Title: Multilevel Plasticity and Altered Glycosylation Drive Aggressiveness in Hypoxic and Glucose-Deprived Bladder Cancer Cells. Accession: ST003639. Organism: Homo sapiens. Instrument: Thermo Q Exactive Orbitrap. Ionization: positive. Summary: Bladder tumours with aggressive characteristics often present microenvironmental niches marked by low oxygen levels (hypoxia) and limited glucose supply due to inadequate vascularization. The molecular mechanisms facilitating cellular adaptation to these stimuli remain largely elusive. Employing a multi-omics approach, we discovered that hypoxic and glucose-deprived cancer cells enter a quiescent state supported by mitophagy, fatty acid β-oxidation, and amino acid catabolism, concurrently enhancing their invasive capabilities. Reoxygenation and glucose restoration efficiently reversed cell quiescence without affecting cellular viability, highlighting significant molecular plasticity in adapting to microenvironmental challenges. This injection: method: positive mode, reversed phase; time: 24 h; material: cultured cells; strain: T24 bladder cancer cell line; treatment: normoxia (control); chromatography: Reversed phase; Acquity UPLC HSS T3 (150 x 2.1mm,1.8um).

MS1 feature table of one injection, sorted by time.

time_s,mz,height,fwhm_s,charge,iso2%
948,121.0270,3.2e5,45,-,-
948,245.9478,2.0e5,24,-,-
948,154.9384,1.3e5,26,-,-
948,143.0472,1.3e5,16,-,-
948,119.9887,1.2e5,44,-,-
948,154.9849,1.2e5,12,-,-
948,325.9204,1.0e5,14,-,-
948,82.0658,9.5e4,58,-,-
948,132.0036,7.8e4,41,-,-
949,171.0345,2.4e5,23,-,-
949,221.0167,1.9e5,19,-,-
949,158.0388,1.2e5,17,-,-
949,101.9860,8.9e4,26,-,-
949,200.0864,7.8e4,21,-,-
949,98.4865,6.1e4,11,-,-
951,174.9533,1.6e5,30,-,-
951,172.0546,1.2e5,32,-,-
951,175.0545,1.1e5,17,-,-
951,102.0099,8.0e4,13,-,-
951,119.0495,6.8e4,10,-,-
952,162.0340,9.9e4,29,-,-
952,157.0111,9.6e4,56,-,-
953,197.0009,2.9e5,38,-,-
953,143.0858,2.5e5,16,-,-
953,113.9606,1.8e5,16,-,-
953,153.0110,1.7e5,28,-,-
953,120.0585,1.2e5,28,-,-
953,143.0217,1.1e5,24,-,-
953,100.0148,9.5e4,23,-,-
953,172.1120,9.1e4,39,-,-
953,102.0406,9.1e4,43,-,-
953,108.0009,8.7e4,18,-,-
954,109.9895,1.2e5,26,-,-
954,120.0278,1.2e5,25,-,-
954,236.9510,1.1e5,19,-,-
956,299.9125,3.3e5,21,-,-
956,172.9934,2.1e5,30,-,-
956,127.9670,1.6e5,20,-,-
956,265.9662,1.2e5,26,-,-
956,170.4695,1.2e5,16,-,-
956,296.9176,1.2e5,25,-,-
956,237.9714,1.2e5,16,-,-
956,188.4716,1.0e5,12,-,-
956,153.9825,9.0e4,18,-,-
956,98.5386,7.8e4,13,-,-
956,392.8655,7.5e4,16,-,-
956,238.4338,7.4e4,8,-,-
956,74.5313,7.3e4,8,-,-
957,147.9706,1.9e5,19,-,-
957,231.0552,1.1e5,87,-,-
957,228.1174,8.3e4,19,-,-
957,209.9398,7.7e4,18,-,-
957,145.9899,7.1e4,34,-,-
958,113.9598,2.5e5,40,-,-
958,113.9326,2.1e5,24,-,-
958,242.0346,1.5e5,26,-,-
958,153.9978,9.3e4,20,-,-
959,113.9673,2.5e5,33,-,-
959,113.9312,2.4e5,26,-,-
959,167.9820,2.1e5,26,-,-
959,170.9812,2.0e5,25,-,-
959,136.0165,1.9e5,25,-,-
959,113.9773,1.7e5,16,-,-
959,249.9701,1.5e5,27,-,-
959,136.0382,1.2e5,11,-,-
959,173.0134,1.1e5,37,-,-
959,120.0194,1.1e5,70,-,-
959,83.0394,9.4e4,44,-,-
959,115.9681,8.7e4,38,-,-
961,206.4342,1.5e5,15,-,-
961,196.0450,7.0e4,19,-,-
961,132.9754,7.0e4,21,-,-
962,273.8934,1.2e5,53,-,-
962,136.0053,1.2e5,14,-,-
962,494.8115,1.2e5,25,-,-
962,113.9760,1.1e5,26,-,-
962,208.9804,9.7e4,19,-,-
962,119.0399,7.0e4,28,-,-
962,281.1651,6.7e4,21,-,-
962,396.0864,6.4e4,11,-,-
963,130.9611,1.8e5,14,-,-
963,186.0085,1.6e5,28,-,-
963,167.9539,1.1e5,43,-,-
963,195.9489,8.5e4,43,-,-
963,259.0499,8.1e4,35,-,-
963,202.0119,8.0e4,14,-,-
963,105.0339,6.8e4,20,-,-
964,139.9823,2.0e5,29,-,-
964,214.0035,1.2e5,26,-,-
964,265.9808,1.0e5,53,-,-
964,237.9350,8.7e4,32,-,-
966,131.0074,1.5e5,14,-,-
966,351.8389,7.3e4,47,-,-
966,132.9647,7.2e4,34,-,-
967,132.9706,1.1e5,66,-,-
967,193.1588,5.9e4,8,-,-
968,130.9262,1.7e5,41,-,-
968,130.9717,1.6e5,64,-,-
968,130.9706,1.5e5,37,-,-
968,257.0707,1.0e5,100,-,-
968,392.8148,9.8e4,119,-,-
968,120.0283,9.6e4,32,-,-
968,208.4198,8.8e4,15,-,-
968,128.9119,6.3e4,15,-,-
969,120.0589,1.0e5,39,-,-
969,150.9510,1.0e5,31,-,-
969,236.0342,7.6e4,14,-,-
969,190.9874,7.4e4,63,-,-
969,128.9559,6.0e4,16,-,-
971,303.8836,2.5e5,44,-,-
971,136.0161,1.8e5,32,-,-
971,234.9471,8.2e4,53,-,-
971,181.1587,7.1e4,10,-,-
971,204.0081,6.8e4,43,-,-
971,297.9256,6.4e4,18,-,-
971,120.0202,6.1e4,18,-,-
972,130.9616,1.5e5,12,-,-
972,144.9662,8.1e4,27,-,-
973,135.9806,1.3e5,11,-,-
973,318.9435,5.5e4,9,-,-
974,131.0060,1.6e5,46,-,-
974,229.0395,9.9e4,85,-,-
974,151.9497,5.7e4,13,-,-
976,113.9966,2.1e5,49,-,-
977,141.9646,1.5e5,44,-,-
978,130.9733,7.4e4,15,-,-
978,172.1695,5.1e4,9,-,-
981,117.9351,1.0e5,103,-,-
981,139.0201,8.4e4,26,-,-
982,130.9623,1.1e5,22,-,-
982,183.1380,6.0e4,18,-,-
983,251.9140,9.3e4,65,-,-
983,113.9703,9.0e4,13,-,-
983,117.1025,6.2e4,6,-,-
983,149.0447,5.4e4,14,-,-
985,218.0236,8.7e4,63,-,-
985,210.9327,7.8e4,64,-,-
985,106.0084,7.2e4,20,-,-
985,158.0124,7.0e4,13,-,-
985,196.0450,5.2e4,9,-,-
986,106.9431,6.9e4,22,-,-
986,119.0495,6.2e4,9,-,-
987,512.4754,8.5e4,14,-,-
987,195.1379,6.8e4,19,-,-
987,150.0914,6.2e4,8,-,-
987,124.0245,6.1e4,13,-,-
987,396.0864,5.9e4,22,-,-
988,83.0394,6.8e4,10,-,-
988,236.0342,6.3e4,13,-,-
988,109.0764,5.4e4,12,-,-
988,247.2055,5.0e4,8,-,-
990,136.0836,5.6e4,17,-,-
991,141.9645,1.5e5,14,-,-
991,264.8726,7.1e4,12,-,-
991,120.0281,7.1e4,17,-,-
991,100.0842,6.3e4,10,-,-
991,151.9497,6.1e4,14,-,-
991,379.0835,5.7e4,10,-,-
992,136.0287,9.1e4,48,-,-
992,141.9539,7.5e4,12,-,-
992,168.1243,5.9e4,30,-,-
994,99.0142,3.3e5,17,-,-
994,164.1150,5.7e4,13,-,-
995,119.0399,6.9e4,57,-,-
995,292.0602,5.7e4,18,-,-
996,116.9722,7.4e4,94,-,-
996,172.1121,7.3e4,26,-,-
996,112.0954,6.2e4,35,-,-
997,132.9027,5.1e4,15,-,-
999,174.9533,5.7e4,6,-,-
1000,175.9880,5.5e4,25,-,-
1000,144.9662,5.5e4,8,-,-
1001,88.0238,8.5e4,70,-,-
1001,109.0111,6.8e4,83,-,-
1001,97.1018,6.4e4,34,-,-
1001,140.1150,6.2e4,6,-,-
1001,207.9853,5.5e4,22,-,-
1003,158.0124,7.3e4,10,-,-
1003,237.1161,7.2e4,58,-,-
1003,143.9626,7.0e4,38,-,-
1003,130.0434,6.9e4,44,-,-
1003,100.9322,5.9e4,32,-,-
1004,113.9968,1.5e5,19,-,-
1004,141.9645,1.4e5,13,-,-
1004,136.0307,5.9e4,17,-,-
1004,175.1117,5.9e4,23,-,-
1005,113.9600,1.3e5,22,-,-
1005,115.9682,5.7e4,10,-,-
1005,124.0761,5.5e4,16,-,-
1007,105.0339,6.7e4,42,-,-
1008,139.0206,8.0e4,22,-,-
1009,98.5157,8.1e4,18,-,-
1009,120.0283,6.9e4,16,-,-
1009,193.0876,6.3e4,37,-,-
1012,99.0142,2.9e5,18,-,-
1012,102.9481,5.5e4,13,-,-
1013,160.9723,8.9e4,58,-,-
1013,195.9489,6.1e4,52,-,-
1013,175.0546,4.6e4,12,-,-
1014,111.0237,7.9e4,18,-,-
